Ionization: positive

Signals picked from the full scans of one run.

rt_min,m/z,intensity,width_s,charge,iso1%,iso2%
4.61,433.108,3.8e2,9,-,-,-
4.61,113.964,5.6e1,78,-,-,-
4.61,133.975,4.4e1,54,-,-,-
4.62,579.164,1.9e3,4,1,32,-
4.66,140.951,5.4e1,18,-,-,-
4.68,186.955,4.3e1,12,-,-,-
4.69,100.507,2.5e2,40,-,-,-
4.69,975.235,1.5e2,7,1,45,20
4.69,184.986,6.9e1,18,-,-,-
4.71,111.018,6.5e1,10,-,-,-
4.73,115.964,2.2e2,90,-,-,-
4.74,324.982,4.8e1,3,-,-,-
4.76,137.964,4.6e1,20,-,-,-
4.78,158.960,9.9e1,177,-,-,-
4.78,145.953,7.5e1,40,-,-,-
4.78,130.065,5.0e1,3,-,-,-
4.79,117.959,1.0e2,39,-,-,-
4.79,113.964,5.1e1,18,-,-,-
4.79,441.132,4.5e1,5,-,-,-
4.81,188.108,1.5e2,3,-,-,-
4.81,563.067,4.8e1,5,-,-,-
4.83,355.115,1.3e2,7,-,-,-
4.83,139.987,4.1e1,33,-,-,-
4.86,130.064,1.5e2,5,-,-,-
4.90,394.037,3.6e2,8,-,-,-
4.90,353.013,3.0e2,6,1,20,39
4.90,412.009,5.8e1,8,-,-,-
4.90,169.974,3.6e1,7,-,-,-
4.91,1077.161,3.2e3,4,1,48,53
4.91,647.118,2.1e3,5,1,31,-
4.91,1417.240,1.3e3,4,1,59,54
4.91,1075.157,9.8e2,4,1,58,-
4.91,208.068,9.4e2,5,1,20,-
4.91,340.073,9.2e2,5,-,-,-
4.91,323.071,7.6e2,3,-,-,-
4.91,341.080,7.2e2,4,-,-,-
4.91,1415.232,6.5e2,3,1,69,-
4.91,239.090,5.2e2,5,-,-,-
4.91,681.156,4.5e2,6,1,36,-
4.91,679.143,4.5e2,3,1,52,-
4.91,207.486,4.4e2,3,-,-,-
4.91,225.074,4.2e2,4,-,-,-
4.91,698.186,3.6e2,4,1,37,-
4.91,527.097,3.3e2,4,-,-,-
4.91,517.127,2.6e2,5,-,-,-
4.91,1421.242,2.3e2,4,-,-,-
4.91,1071.160,2.1e2,4,-,-,-
4.91,741.072,2.0e2,8,-,-,-
4.91,545.119,1.8e2,6,-,-,-
4.91,207.412,1.8e2,3,-,-,-
4.91,703.140,1.7e2,8,-,-,-
4.91,633.103,1.6e2,4,-,-,-
4.91,383.106,1.3e2,7,-,-,-
4.91,1019.220,1.2e2,5,-,-,-
4.91,695.139,1.0e2,3,-,-,-
4.91,513.097,1.0e2,4,-,-,-
4.91,809.050,1.0e2,6,-,-,-
4.91,373.070,9.3e1,6,-,-,-
4.91,820.155,9.3e1,4,-,-,-
4.91,776.086,8.9e1,6,-,-,-
4.91,663.106,8.3e1,6,-,-,-
4.91,275.054,7.3e1,3,-,-,-
4.91,766.100,7.3e1,5,-,-,-
4.91,176.043,5.7e1,6,-,-,-
4.91,767.089,5.1e1,8,-,-,-
4.91,1046.196,5.0e1,3,-,-,-
4.93,815.150,3.9e3,4,1,35,48
4.93,436.173,1.5e3,4,1,23,-
4.93,813.147,8.5e2,4,1,42,-
4.93,441.131,3.8e2,4,-,-,-
4.93,438.028,2.0e2,7,-,-,-
4.93,396.035,1.5e2,5,-,-,-
4.93,179.068,1.5e2,3,-,-,-
4.93,147.043,1.4e2,4,-,-,-
4.93,425.156,1.2e2,6,-,-,-
4.93,1063.127,9.2e1,7,-,-,-
4.93,317.097,6.2e1,6,-,-,-
4.93,477.032,3.8e1,8,-,-,-
4.93,326.056,3.6e1,8,-,-,-
4.95,469.176,4.0e2,3,-,-,-
4.95,609.092,1.1e2,3,-,-,-
4.95,440.022,9.8e1,7,-,-,-
4.95,350.002,5.9e1,5,-,-,-
4.95,369.009,3.6e1,5,-,-,-
4.96,140.994,3.5e1,7,-,-,-
4.98,231.974,2.3e2,8,-,-,-
4.98,869.196,5.2e1,4,-,-,-
5.00,737.080,2.8e3,4,1,35,48
5.00,397.000,9.9e2,4,-,-,-
5.00,735.076,7.1e2,3,1,39,-
5.00,358.108,6.6e2,3,1,20,-
5.00,398.997,3.9e2,4,1,24,-
5.00,734.072,3.7e2,3,-,-,-
5.00,730.076,3.6e2,3,1,48,24
5.00,339.065,3.0e2,8,-,-,-
5.00,436.013,2.3e2,5,-,-,-
5.00,325.053,1.2e2,5,-,-,-
5.00,363.068,1.0e2,9,-,-,-
5.00,719.106,9.2e1,5,-,-,-
5.00,379.039,8.2e1,8,-,-,-
5.00,743.075,7.7e1,3,-,-,-
5.00,733.078,7.0e1,11,-,-,-
5.00,723.055,6.2e1,6,-,-,-
5.00,722.052,6.2e1,5,-,-,-
5.00,1205.050,5.5e1,7,-,-,-
5.00,811.036,4.7e1,8,-,-,-
5.00,486.971,3.6e1,8,-,-,-
5.02,912.098,9.6e1,5,-,-,-
5.02,1090.132,3.7e1,8,-,-,-
5.03,574.026,2.9e3,4,1,28,56
5.03,751.054,9.9e2,3,1,36,59
5.03,755.042,1.9e2,8,-,-,-
5.03,144.048,1.4e2,4,-,-,-
5.05,205.987,1.3e3,4,-,-,-
5.05,456.982,1.1e3,4,-,-,-
5.05,206.988,9.2e2,4,-,-,-
5.05,180.030,8.1e2,5,-,-,-
5.05,458.977,6.1e2,5,-,-,-
5.05,279.958,6.1e2,5,-,-,-
5.05,499.974,5.3e2,4,-,-,-
5.05,355.058,4.8e2,4,-,-,-
5.05,178.886,3.7e2,3,-,-,-
5.05,119.052,3.7e2,5,1,11,-
5.05,206.494,3.6e2,4,-,-,-
5.05,200.018,3.5e2,4,-,-,-
5.05,281.954,3.1e2,5,1,19,-
5.05,207.989,3.0e2,5,-,-,-
5.05,500.955,2.9e2,5,-,-,-
5.05,116.035,2.7e2,4,-,-,-
5.05,294.960,2.5e2,4,-,-,-
5.05,322.953,2.3e2,4,-,-,-
5.05,204.990,2.1e2,4,-,-,-
5.05,448.948,1.9e2,4,-,-,-
5.05,118.069,1.8e2,4,-,-,-
5.05,454.981,1.6e2,4,-,-,-
5.05,277.958,1.6e2,4,-,-,-
5.05,502.956,1.5e2,4,-,-,-
5.05,235.968,1.2e2,7,-,-,-
5.05,496.957,1.1e2,4,-,-,-
5.05,184.044,1.1e2,4,-,-,-
5.05,160.025,7.2e1,4,-,-,-
5.05,237.966,6.4e1,5,-,-,-
5.05,290.963,5.3e1,4,-,-,-
5.05,146.063,4.5e1,4,-,-,-
5.05,285.941,3.8e1,5,-,-,-
5.07,115.037,2.4e2,5,-,-,-
5.07,137.992,7.4e1,6,-,-,-
5.07,163.948,6.1e1,7,-,-,-
5.07,146.998,5.0e1,5,-,-,-
5.07,233.960,4.8e1,4,-,-,-
5.08,469.117,2.5e2,4,-,-,-
5.08,161.952,1.3e2,6,-,-,-
5.08,100.957,3.5e1,10,-,-,-
5.10,207.063,1.6e2,6,-,-,-
5.13,537.109,6.4e1,4,-,-,-
5.13,335.056,5.4e1,6,-,-,-
5.15,615.118,4.7e1,4,-,-,-
5.22,139.986,3.8e1,19,-,-,-
5.24,186.983,3.8e1,10,-,-,-
5.27,292.008,6.8e1,4,-,-,-
5.27,105.033,6.6e1,3,-,-,-
5.27,140.953,6.4e1,11,-,-,-
5.32,112.013,3.6e1,6,-,-,-
5.34,799.295,8.2e1,3,1,54,-
5.34,184.984,7.3e1,35,-,-,-
5.34,481.185,7.0e1,6,-,-,-
5.34,335.054,5.6e1,6,-,-,-
5.34,537.104,4.7e1,8,-,-,-
5.37,186.959,7.0e1,4,-,-,-
5.37,463.170,4.0e1,9,-,-,-
5.44,502.165,1.1e2,3,-,-,-
5.44,133.975,4.5e1,22,-,-,-
5.46,575.170,1.4e2,4,-,-,-
5.46,113.963,6.2e1,41,-,-,-
5.51,186.984,4.1e1,11,-,-,-
5.53,154.967,4.8e1,36,-,-,-
5.54,871.324,6.7e1,6,-,-,-
5.59,140.991,7.3e1,35,-,-,-
5.59,187.924,3.6e1,40,-,-,-
5.61,130.064,3.6e1,8,-,-,-
5.70,186.966,7.3e1,8,-,-,-
5.71,145.953,6.7e1,40,1,18,-
5.73,202.124,4.1e2,4,-,-,-
5.76,111.017,1.7e2,5,-,-,-
5.76,112.015,7.5e1,4,-,-,-
5.78,369.113,1.8e2,4,-,-,-
5.80,809.320,1.3e2,4,-,-,-
5.85,113.965,6.0e1,9,-,-,-
5.87,140.992,7.1e1,27,-,-,-
5.87,191.142,4.8e1,4,-,-,-
5.88,551.120,3.9e1,5,-,-,-
5.90,192.048,7.7e2,5,1,19,19
5.92,293.973,1.7e2,5,-,-,-
5.92,128.052,1.6e2,5,-,-,-
5.93,101.965,5.8e1,105,-,-,-
5.99,501.091,6.8e1,5,-,-,-
6.00,635.264,1.6e2,3,-,-,-
6.00,111.017,1.6e2,4,-,-,-
6.00,112.015,6.8e1,6,-,-,-
6.00,573.267,4.2e1,5,-,-,-
